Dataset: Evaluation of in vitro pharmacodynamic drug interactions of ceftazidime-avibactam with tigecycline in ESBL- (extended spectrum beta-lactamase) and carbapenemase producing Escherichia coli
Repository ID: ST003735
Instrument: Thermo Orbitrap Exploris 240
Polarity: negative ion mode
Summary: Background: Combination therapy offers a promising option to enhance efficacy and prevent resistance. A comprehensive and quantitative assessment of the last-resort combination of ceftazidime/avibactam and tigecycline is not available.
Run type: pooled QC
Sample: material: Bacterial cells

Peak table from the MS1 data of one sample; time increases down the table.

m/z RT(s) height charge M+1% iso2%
121.0294 78 1.6e5 - - -
207.9350 78 1.3e5 - - -
586.3468 78 1.3e5 - - -
235.1216 78 1.2e5 - - -
106.0264 78 1.2e5 - - -
311.9020 78 1.1e5 - - -
256.9613 78 8.0e5 - - -
119.0172 78 7.4e5 - - -
233.9245 78 1.9e5 - - -
232.9631 79 1.8e5 - - -
379.2529 79 1.5e5 - - -
341.1963 79 1.3e5 - - -
258.9581 79 1.1e5 - - -
87.0089 80 2.3e5 - - -
142.0413 80 1.2e5 - - -
183.9135 80 1.1e5 - - -
155.0020 80 2.2e6 - - -
140.9863 80 1.8e5 - - -
136.9914 80 1.6e5 - - -
353.2168 80 1.1e5 - - -
280.9977 80 1.1e5 - - -
284.9693 81 1.1e6 1 8 45
199.9529 81 3.6e5 - - -
208.9187 81 2.1e5 - - -
111.0218 81 2.1e5 - - -
201.9511 81 1.4e5 - - -
210.9166 81 1.3e5 - - -
293.8914 81 1.2e5 - - -
219.1030 81 1.1e5 - - -
166.0546 81 5.5e5 - - -
585.3436 81 2.8e5 - - -
106.0384 81 2.4e5 - - -
319.2317 81 1.7e5 - - -
294.8704 82 3.2e5 - - -
299.2594 82 1.2e5 - - -
182.9216 82 1.1e5 - - -
352.2136 83 2.8e5 - - -
351.2215 83 2.4e5 - - -
239.9703 83 4.7e5 - - -
155.1080 83 2.4e5 - - -
130.0412 84 1.5e6 - - -
118.0412 84 1.3e6 - - -
120.0569 84 1.3e6 - - -
163.0628 84 1.2e6 - - -
122.0362 84 9.3e5 - - -
116.0256 84 7.3e5 - - -
134.0362 84 6.5e5 - - -
123.0566 84 4.3e5 - - -
150.0675 84 4.2e5 - - -
177.0784 84 4.2e5 - - -
134.0600 84 3.5e5 - - -
89.0146 84 3.3e5 - - -
134.0725 84 3.3e5 - - -
146.0726 84 2.7e5 - - -
80.0255 84 2.0e5 - - -
64.0194 84 1.6e5 - - -
293.1637 84 1.5e5 - - -
94.0412 84 1.4e5 - - -
119.0253 84 1.1e5 - - -
133.0522 85 1.9e6 - - -
121.0521 85 1.2e6 - - -
148.0518 85 4.4e5 - - -
64.0068 85 1.6e5 - - -
178.0624 85 1.5e5 - - -
215.9159 85 1.4e5 - - -
172.0712 85 1.3e5 - - -
182.9057 85 1.3e5 - - -
156.0016 85 1.3e5 - - -
84.0092 85 1.0e5 - - -
263.1290 85 2.0e5 - - -
305.2158 86 5.1e5 - - -
292.2035 86 2.2e5 - - -
162.9827 86 1.9e5 - - -
217.0033 86 1.4e5 - - -
296.8682 86 1.3e5 - - -
191.0577 86 1.2e5 - - -
337.1846 86 1.2e5 - - -
279.1803 86 1.1e5 - - -
292.1318 86 1.1e5 - - -
118.9271 86 1.1e5 - - -
183.0679 86 3.7e5 - - -
266.1162 86 3.7e5 - - -
240.1006 86 2.2e5 - - -
278.1161 86 1.9e5 - - -
279.1115 86 1.9e5 - - -
160.0519 86 1.7e5 - - -
257.1158 86 1.3e5 - - -
307.1429 86 1.2e5 - - -
314.0225 86 1.2e5 - - -
189.0896 86 1.1e5 - - -
307.1589 86 1.1e5 - - -
90.0099 87 1.8e6 - - -
66.0098 87 1.6e6 - - -
186.0788 87 1.5e6 1 12 -
99.0201 87 1.4e6 - - -
171.0679 87 1.4e6 - - -
157.0522 87 1.4e6 1 11 -
172.0631 87 1.3e6 - - -
108.0204 87 1.3e6 - - -
213.0897 87 1.3e6 1 11 -
69.0095 87 1.3e6 - - -
100.9994 87 1.1e6 - - -
159.0678 87 1.1e6 - - -
65.9986 87 1.0e6 - - -
225.0896 87 9.1e5 1 15 -
184.0631 87 7.6e5 - - -
198.0788 87 7.0e5 - - -
252.1006 87 6.2e5 - - -
210.0788 87 5.5e5 - - -
237.0896 87 5.3e5 - - -
158.0475 87 5.3e5 - - -
205.0733 87 5.1e5 - - -
175.0627 87 5.0e5 - - -
211.0740 87 5.0e5 - - -
196.0630 87 4.9e5 - - -
173.0835 87 4.7e5 - - -
66.0180 87 4.5e5 - - -
212.0944 87 4.5e5 - - -
227.1054 87 4.0e5 - - -
182.0475 87 4.0e5 - - -
239.1053 87 3.9e5 - - -
201.1135 87 3.9e5 - - -
174.0787 87 3.7e5 - - -
161.0472 87 3.6e5 - - -
188.0944 87 3.6e5 - - -
185.0836 87 3.6e5 - - -
117.0208 87 3.4e5 - - -
223.0740 87 3.3e5 - - -
155.0366 87 3.3e5 - - -
93.0095 87 3.2e5 - - -
173.0471 87 3.1e5 - - -
188.0580 87 3.1e5 - - -
187.0628 87 3.0e5 - - -
189.0785 87 3.0e5 - - -
119.0365 87 3.0e5 - - -
115.0150 87 3.0e5 - - -
201.0896 87 2.9e5 - - -
169.0522 87 2.9e5 - - -
204.0893 87 2.9e5 - - -
147.0315 87 2.8e5 - - -
187.0741 87 2.7e5 - - -
243.1001 87 2.6e5 - - -
97.0045 87 2.6e5 - - -
214.0736 87 2.5e5 - - -
162.0788 87 2.5e5 - - -
159.0315 87 2.5e5 - - -
216.0892 87 2.4e5 - - -
264.1005 87 2.4e5 - - -
137.0358 87 2.4e5 - - -
224.0944 87 2.3e5 - - -
228.0893 87 2.3e5 - - -
200.0579 87 2.2e5 - - -
156.0569 87 2.1e5 - - -
305.1270 87 2.1e5 - - -
233.9848 87 2.1e5 - - -
229.0845 87 2.0e5 - - -
165.0784 87 2.0e5 - - -
323.1689 87 2.0e5 - - -
238.0849 87 2.0e5 - - -
75.0089 87 2.0e5 - - -
176.0580 87 1.9e5 - - -
138.0311 87 1.9e5 - - -
215.0689 87 1.8e5 - - -
226.0849 87 1.8e5 - - -
215.1052 87 1.8e5 - - -
291.1115 87 1.7e5 - - -
230.1049 87 1.7e5 - - -
197.0583 87 1.7e5 - - -
228.1006 87 1.7e5 - - -
114.9343 87 1.7e5 - - -
280.1318 87 1.6e5 - - -
214.1101 87 1.6e5 - - -
249.0896 87 1.6e5 - - -
251.1053 87 1.6e5 - - -
191.0941 87 1.6e5 - - -
98.0361 87 1.6e5 - - -
374.2093 87 1.5e5 - - -
430.2355 87 1.5e5 - - -
254.1162 87 1.5e5 - - -
74.0248 87 1.4e5 - - -
185.0471 87 1.4e5 - - -
185.0709 87 1.3e5 - - -
218.1050 87 1.3e5 - - -
276.1005 87 1.3e5 - - -
253.1210 87 1.3e5 - - -
166.0624 87 1.3e5 - - -
197.0836 87 1.3e5 - - -
226.1101 87 1.2e5 - - -
269.1159 87 1.2e5 - - -
179.0577 87 1.1e5 - - -
177.0420 87 1.1e5 - - -
231.1002 87 1.1e5 - - -
265.1209 87 1.1e5 - - -
203.0941 87 1.1e5 - - -
242.1164 87 1.1e5 - - -
195.0678 87 1.0e5 - - -
91.0303 88 1.9e6 - - -
291.2002 88 1.3e6 - - -
124.0518 88 1.2e6 - - -
67.0303 88 1.1e6 - - -
147.0678 88 1.0e6 - - -
68.0143 88 1.0e6 - - -
82.0412 88 9.9e5 - - -
104.0256 88 6.6e5 - - -
82.0299 88 5.9e5 - - -
136.0518 88 5.6e5 - - -
107.0252 88 4.7e5 - - -
138.0674 88 4.3e5 - - -
95.0252 88 4.2e5 - - -
96.0568 88 4.1e5 - - -
161.0835 88 4.0e5 - - -
110.0361 88 3.7e5 - - -
84.0285 88 3.3e5 - - -
202.0737 88 3.2e5 - - -
190.0737 88 3.1e5 - - -
199.0739 88 2.9e5 - - -
120.0205 88 2.5e5 - - -
375.1798 88 2.4e5 - - -
85.0044 88 2.3e5 - - -
162.0676 88 2.0e5 - - -
121.0293 88 1.8e5 - - -
146.0362 88 1.8e5 - - -
86.0248 88 1.7e5 - - -
94.0048 88 1.7e5 - - -
146.0474 88 1.6e5 - - -
73.2947 88 1.5e5 - - -
253.9936 88 1.3e5 - - -
140.0467 88 1.2e5 - - -
250.0849 88 1.1e5 - - -
199.0627 88 1.0e5 - - -
277.1845 88 2.0e6 1 17 -
587.3592 88 1.7e6 1 41 -
220.1466 88 9.2e5 - - -
329.1530 88 3.6e5 - - -
467.1415 88 3.5e5 - - -
271.2282 88 3.5e5 - - -
431.2113 88 2.9e5 - - -
269.2124 88 2.9e5 - - -
191.1080 88 2.9e5 - - -
382.1094 88 2.8e5 - - -
292.8725 88 2.8e5 - - -
148.0630 88 2.7e5 - - -
391.0750 88 2.6e5 - - -
205.1600 88 1.8e5 - - -
393.0728 88 1.8e5 - - -
356.1723 88 1.7e5 - - -
391.1535 88 1.6e5 - - -
384.1075 88 1.5e5 - - -
337.2059 88 1.4e5 - - -
88.0041 88 1.3e5 - - -
331.1500 88 1.2e5 - - -
233.1549 88 1.1e5 - - -
339.1638 88 1.0e5 - - -
114.9364 89 2.3e6 - - -
309.1706 89 1.3e6 1 20 -
132.0569 89 1.2e6 - - -
116.9346 89 8.1e5 - - -
105.0460 89 5.6e5 - - -
135.0678 89 3.9e5 - - -
144.0569 89 3.4e5 - - -
108.0568 89 2.8e5 - - -
149.0471 89 2.8e5 - - -
160.0631 89 2.7e5 - - -
81.0459 89 2.1e5 - - -
199.1342 89 2.0e5 - - -
158.0726 89 1.7e5 - - -
201.0784 89 1.5e5 - - -
174.0675 89 1.5e5 - - -
96.0092 89 1.4e5 - - -
196.9722 90 1.3e6 - - -
311.1867 90 1.2e6 1 22 -
309.1533 90 2.0e5 - - -
325.1483 90 1.2e5 - - -
182.9888 90 1.1e5 - - -
249.1134 90 1.5e6 1 15 -
275.0114 90 1.3e6 1 12 50
295.1376 90 2.3e5 - - -
363.9446 90 2.0e5 - - -
365.9428 90 1.7e5 - - -
241.1813 90 1.1e5 - - -
101.0609 91 1.8e6 - - -
251.9954 91 2.7e5 - - -
243.1968 91 3.4e5 - - -
117.9289 91 3.3e5 - - -
270.2077 91 1.6e5 - - -
174.0423 91 1.5e5 - - -
236.0965 92 1.1e6 1 13 -
239.1292 92 5.1e5 - - -
83.0583 92 3.8e5 - - -
168.1032 92 2.0e5 - - -
127.8975 92 1.9e5 - - -
195.1393 92 1.9e5 - - -
121.0409 92 1.8e5 - - -
112.0154 92 1.3e5 - - -
186.0423 92 1.1e5 - - -
761.5336 93 2.1e6 1 46 13
79.9438 93 6.3e5 - - -
185.1186 93 4.9e5 - - -
787.5493 93 3.6e5 - - -
249.1532 93 3.4e5 - - -
771.5181 93 2.9e5 1 44 -
355.1955 93 2.7e5 - - -
83.1700 93 1.6e5 - - -
717.4713 93 1.7e6 1 49 -
255.1241 93 1.2e6 1 17 -
759.5179 93 1.2e6 1 39 -
705.4710 93 6.2e5 1 36 -
341.1796 93 4.8e5 - - -
731.4869 93 4.1e5 1 48 -
707.4876 93 3.4e5 1 53 -
98.0249 93 2.8e5 - - -
170.0475 93 2.6e5 - - -
789.5283 93 2.4e5 - - -
277.1447 93 2.4e5 - - -
743.4870 93 2.3e5 - - -
295.1553 93 2.2e5 - - -
279.1602 93 2.1e5 - - -
679.4554 93 2.1e5 - - -
80.0553 93 1.8e5 - - -
94.0412 93 1.2e5 - - -
691.4555 94 1.6e6 1 43 -
200.9996 94 1.3e6 - - -
327.1639 94 5.2e5 - - -
665.4400 94 4.9e5 1 47 -
215.1654 94 2.9e5 - - -
845.6575 94 2.8e5 - - -
761.4984 94 2.8e5 - - -
72.9932 94 2.3e5 - - -
241.9685 94 2.3e5 - - -
209.1549 94 2.3e6 1 19 -
269.1397 94 1.5e6 - - -
728.5233 94 1.5e6 1 57 -
107.0446 94 1.2e6 - - -
130.9314 94 1.1e6 - - -
206.9601 94 7.7e5 - - -
149.9449 94 6.0e5 - - -
763.5131 94 5.6e5 - - -
307.1952 94 4.8e5 - - -
79.0303 94 4.5e5 - - -
273.1346 94 3.7e5 - - -
103.9569 94 3.4e5 - - -
645.4500 94 2.9e5 - - -
285.1346 94 2.8e5 - - -
313.1481 94 2.8e5 - - -
712.4917 94 2.3e5 - - -
736.4845 94 2.2e5 - - -
131.0365 95 2.3e6 - - -
177.0923 95 2.1e6 - - -
147.9467 95 1.7e6 - - -
187.1341 95 1.6e6 - - -
251.0595 95 1.5e6 - - -
200.0932 95 1.5e6 - - -
85.0296 95 1.2e6 - - -
90.0099 95 1.2e6 - - -
216.9944 95 1.1e6 - - -
495.2733 95 1.1e6 - - -
434.7604 95 1.1e6 - - -
99.0201 95 1.0e6 - - -
371.1175 95 1.0e6 - - -
459.2062 95 1.0e6 - - -
266.0746 95 9.8e5 1 25 -
227.1291 95 9.4e5 - - -
377.1644 95 9.2e5 - - -
163.0767 95 8.9e5 - - -
351.1854 95 8.9e5 - - -
730.5396 95 8.7e5 1 57 -
76.5000 95 8.6e5 - - -
691.5108 95 8.5e5 - - -
311.1866 95 8.5e5 - - -
700.4918 95 8.2e5 - - -
108.0205 95 8.1e5 - - -
634.4453 95 7.7e5 1 41 -
159.1029 95 7.6e5 - - -
674.4762 95 7.5e5 1 50 -
201.1499 95 7.5e5 - - -
169.0872 95 7.4e5 - - -
420.7451 95 6.9e5 2 56 -
321.1378 95 6.7e5 - - -
125.9005 95 5.8e5 - - -
259.1090 95 5.3e5 - - -
676.4925 95 5.2e5 - - -
155.0716 95 5.0e5 - - -
101.0245 95 4.8e5 - - -
241.1448 95 4.8e5 - - -
167.0386 95 4.8e5 - - -
421.7529 95 4.7e5 - - -
203.8692 95 4.5e5 - - -
229.1447 95 4.3e5 - - -
197.0821 95 4.2e5 - - -
267.0908 95 4.1e5 - - -
205.0872 95 3.8e5 - - -
171.9580 95 3.6e5 - - -
257.1397 95 3.6e5 - - -
205.8673 95 3.5e5 - - -
325.1659 95 3.4e5 - - -
285.9049 95 3.4e5 - - -
125.8992 95 3.4e5 - - -
632.4293 95 3.3e5 - - -
283.9067 95 3.2e5 - - -
211.1342 95 3.2e5 - - -
